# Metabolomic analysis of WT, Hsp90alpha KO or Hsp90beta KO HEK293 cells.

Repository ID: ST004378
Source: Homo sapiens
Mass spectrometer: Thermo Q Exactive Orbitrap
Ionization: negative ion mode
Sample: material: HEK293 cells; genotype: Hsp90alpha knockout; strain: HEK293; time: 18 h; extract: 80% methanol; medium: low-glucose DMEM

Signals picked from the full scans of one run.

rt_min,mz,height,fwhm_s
0.24,122.025,1.6e5,16
0.46,196.869,3.8e4,69
0.49,155.002,2.9e5,31
0.55,122.025,1.6e5,15
0.93,122.025,1.7e5,424
1.00,250.835,4.7e4,79
1.04,155.002,2.7e5,19
1.04,119.030,3.6e4,32
1.09,190.879,4.1e4,72
1.11,130.060,3.5e4,20
1.22,248.838,3.6e4,77
1.29,119.030,3.5e4,24
1.37,155.002,2.6e5,32
1.51,200.889,3.4e4,80
1.55,134.918,4.2e4,91
1.58,192.876,3.8e4,71
1.73,130.060,3.5e4,37
1.75,627.526,1.1e5,11
1.77,313.078,5.1e4,34
1.77,844.625,3.8e4,12
1.77,119.031,3.7e4,47
1.79,393.278,2.4e5,16
1.79,403.306,2.2e5,15
1.79,655.557,1.5e5,19
1.79,818.605,8.2e4,12
1.79,790.574,6.2e4,15
1.79,375.275,5.9e4,16
1.79,816.589,5.5e4,14
1.79,139.017,4.1e4,57
1.79,683.591,3.9e4,25
1.81,367.212,8.0e4,13
1.81,365.246,6.3e4,16
1.83,155.002,2.4e5,6
1.83,788.558,3.4e4,21
1.85,311.169,1.2e5,16
1.85,449.173,4.7e4,20
1.87,239.060,1.7e5,26
1.87,329.270,5.4e4,14
1.89,445.200,1.1e5,16
1.89,235.134,8.6e4,17
